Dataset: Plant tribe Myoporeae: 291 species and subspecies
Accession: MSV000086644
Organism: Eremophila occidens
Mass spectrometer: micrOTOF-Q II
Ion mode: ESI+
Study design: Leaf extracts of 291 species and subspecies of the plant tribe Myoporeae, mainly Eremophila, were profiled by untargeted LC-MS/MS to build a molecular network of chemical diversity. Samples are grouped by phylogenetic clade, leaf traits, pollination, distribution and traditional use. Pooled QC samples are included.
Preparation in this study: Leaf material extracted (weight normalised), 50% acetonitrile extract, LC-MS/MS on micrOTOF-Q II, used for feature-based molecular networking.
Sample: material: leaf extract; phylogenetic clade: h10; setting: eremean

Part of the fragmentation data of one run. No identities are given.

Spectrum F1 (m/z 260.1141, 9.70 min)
  (79.055,19%)
  (83.049,100%)
  (105.070,18%)
  (110.060,40%)
  (130.064,25%)
  (132.080,26%)
  (137.083,23%)
  (158.060,18%)
  (176.071,53%)
  (218.117,29%)

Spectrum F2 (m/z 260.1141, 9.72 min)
  (83.049,100%)
  (110.060,30%)
  (130.065,20%)
  (132.080,21%)
  (137.082,28%)
  (158.060,21%)
  (160.078,19%)
  (176.070,55%)
  (176.102,27%)
  (218.115,25%)

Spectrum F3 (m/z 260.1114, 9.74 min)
  (79.054,24%)
  (83.049,100%)
  (105.069,24%)
  (110.060,28%)
  (120.078,22%)
  (137.085,29%)
  (148.076,21%)
  (158.058,23%)
  (176.069,50%)
  (218.118,30%)

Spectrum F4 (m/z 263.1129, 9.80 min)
  (79.054,8%)
  (83.048,100%)
  (84.049,7%)
  (91.052,6%)
  (95.051,6%)
  (95.084,9%)
  (105.069,12%)
  (119.082,8%)
  (147.076,6%)
  (165.049,11%)

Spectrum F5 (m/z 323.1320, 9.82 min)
  (81.068,5%)
  (83.049,100%)
  (84.052,8%)
  (93.069,9%)
  (99.009,7%)
  (137.060,12%)
  (155.071,12%)
  (209.073,8%)
  (209.138,5%)

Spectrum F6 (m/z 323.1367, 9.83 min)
  (81.064,8%)
  (83.048,100%)
  (92.061,7%)
  (93.069,33%)
  (109.066,6%)
  (137.061,11%)
  (155.077,10%)
  (191.071,7%)
  (209.083,9%)
  (247.138,9%)

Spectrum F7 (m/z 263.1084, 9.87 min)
  (81.029,8%)
  (83.047,100%)
  (91.053,13%)
  (92.063,9%)
  (93.068,9%)
  (105.069,13%)
  (109.097,7%)
  (123.081,13%)
  (135.084,6%)
  (159.101,7%)

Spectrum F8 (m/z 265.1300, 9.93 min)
  (79.056,15%)
  (83.048,100%)
  (84.049,7%)
  (121.063,15%)
  (125.059,14%)
  (129.066,8%)
  (147.071,6%)
  (149.120,7%)
  (165.083,6%)
  (167.068,32%)

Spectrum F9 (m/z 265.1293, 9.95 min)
  (79.052,17%)
  (83.048,100%)
  (84.050,6%)
  (93.068,24%)
  (121.063,23%)
  (125.058,16%)
  (134.067,6%)
  (149.061,6%)
  (167.070,35%)
  (168.066,7%)

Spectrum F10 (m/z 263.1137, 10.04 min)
  (83.049,100%)
  (105.066,9%)
  (119.089,11%)
  (121.062,16%)
  (147.082,9%)
  (149.059,10%)
  (149.096,27%)
  (158.075,9%)
  (163.133,9%)
  (167.073,18%)

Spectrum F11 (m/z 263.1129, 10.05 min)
  (79.051,9%)
  (83.049,100%)
  (105.070,19%)
  (119.087,8%)
  (121.064,12%)
  (131.099,9%)
  (136.090,10%)
  (143.079,12%)
  (149.093,12%)
  (163.079,10%)

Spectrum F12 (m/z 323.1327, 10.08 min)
  (83.049,100%)
  (109.030,11%)
  (133.100,11%)
  (136.088,13%)
  (149.097,51%)
  (150.097,17%)
  (189.141,11%)
  (199.112,12%)
  (217.120,11%)
  (245.118,13%)

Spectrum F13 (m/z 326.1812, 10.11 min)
  (81.069,100%)
  (99.043,47%)
  (107.084,48%)
  (109.101,37%)
  (123.116,87%)
  (133.103,37%)
  (143.083,31%)
  (145.098,50%)
  (151.111,47%)
  (185.130,36%)

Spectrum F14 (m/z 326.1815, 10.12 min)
  (81.069,100%)
  (93.069,28%)
  (99.044,37%)
  (109.100,25%)
  (123.117,53%)
  (133.101,53%)
  (143.085,30%)
  (151.108,45%)
  (189.090,25%)
  (231.135,32%)

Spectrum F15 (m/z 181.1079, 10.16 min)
  (79.054,42%)
  (91.053,38%)
  (93.071,63%)
  (95.085,38%)
  (105.067,38%)
  (107.085,100%)
  (119.082,28%)
  (121.100,45%)
  (135.119,45%)
  (145.098,21%)

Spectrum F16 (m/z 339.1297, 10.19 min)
  (83.049,67%)
  (145.098,8%)
  (149.096,100%)
  (150.101,16%)
  (161.055,7%)
  (177.056,18%)
  (215.106,7%)
  (243.097,7%)
  (261.104,14%)
  (262.110,7%)

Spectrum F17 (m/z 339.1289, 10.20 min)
  (83.048,70%)
  (105.070,8%)
  (135.083,8%)
  (136.084,8%)
  (149.094,100%)
  (150.099,19%)
  (177.051,10%)
  (215.102,7%)
  (261.108,14%)
  (261.154,7%)

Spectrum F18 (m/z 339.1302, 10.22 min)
  (83.050,59%)
  (105.068,8%)
  (121.100,7%)
  (135.078,6%)
  (136.081,7%)
  (149.096,100%)
  (150.100,14%)
  (215.110,11%)
  (233.120,8%)
  (261.113,19%)

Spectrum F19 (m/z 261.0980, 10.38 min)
  (67.054,18%)
  (83.048,84%)
  (93.068,13%)
  (95.085,100%)
  (105.069,23%)
  (123.078,46%)
  (133.064,15%)
  (151.075,18%)
  (156.092,16%)
  (169.098,13%)

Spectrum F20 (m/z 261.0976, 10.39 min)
  (67.053,16%)
  (83.048,74%)
  (91.055,15%)
  (95.086,100%)
  (96.088,16%)
  (105.068,28%)
  (123.079,23%)
  (151.075,23%)
  (156.092,15%)
  (159.115,17%)

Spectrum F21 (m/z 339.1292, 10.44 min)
  (83.048,100%)
  (84.053,8%)
  (149.064,6%)
  (149.094,93%)
  (150.102,11%)
  (164.077,5%)
  (173.097,7%)
  (177.048,6%)
  (179.080,5%)
  (261.112,22%)

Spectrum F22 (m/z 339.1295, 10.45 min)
  (83.049,100%)
  (84.051,8%)
  (107.084,8%)
  (121.099,10%)
  (149.096,77%)
  (150.100,12%)
  (177.046,11%)
  (197.097,5%)
  (205.047,6%)
  (261.106,17%)

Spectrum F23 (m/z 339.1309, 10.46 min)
  (83.049,86%)
  (93.072,6%)
  (137.096,7%)
  (149.095,100%)
  (150.100,10%)
  (177.057,14%)
  (205.049,7%)
  (215.104,9%)
  (261.109,20%)
  (279.119,12%)

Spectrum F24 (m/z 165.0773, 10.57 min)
  (77.037,37%)
  (79.053,63%)
  (81.069,47%)
  (91.054,100%)
  (103.054,20%)
  (104.060,15%)
  (105.070,24%)
  (117.070,17%)
  (119.084,46%)
  (147.081,14%)

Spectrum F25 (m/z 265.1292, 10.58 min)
  (73.026,9%)
  (79.053,10%)
  (81.067,36%)
  (83.047,49%)
  (91.055,26%)
  (93.067,16%)
  (105.070,18%)
  (119.085,82%)
  (147.081,38%)
  (165.089,100%)

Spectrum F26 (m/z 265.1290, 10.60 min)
  (79.054,13%)
  (81.072,16%)
  (83.048,43%)
  (91.054,13%)
  (105.070,14%)
  (119.084,73%)
  (120.090,11%)
  (147.078,51%)
  (165.091,100%)
  (166.094,13%)

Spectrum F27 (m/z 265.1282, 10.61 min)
  (79.056,22%)
  (81.069,27%)
  (83.048,57%)
  (91.056,24%)
  (93.070,14%)
  (105.069,12%)
  (119.085,76%)
  (147.080,54%)
  (165.091,100%)
  (166.094,23%)

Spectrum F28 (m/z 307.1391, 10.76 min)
  (79.056,5%)
  (83.049,100%)
  (84.049,5%)
  (97.028,5%)
  (147.087,5%)
  (149.096,46%)
  (150.097,9%)
  (187.073,5%)
  (209.079,5%)
  (247.128,11%)

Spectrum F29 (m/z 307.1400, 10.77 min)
  (83.048,100%)
  (84.054,4%)
  (97.029,4%)
  (105.071,4%)
  (145.067,4%)
  (149.096,47%)
  (150.100,6%)
  (191.067,3%)
  (201.125,4%)
  (247.131,12%)

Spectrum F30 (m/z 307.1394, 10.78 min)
  (83.049,100%)
  (84.053,4%)
  (93.070,5%)
  (105.066,5%)
  (131.085,5%)
  (145.064,6%)
  (149.095,71%)
  (150.102,9%)
  (191.068,4%)
  (247.133,13%)
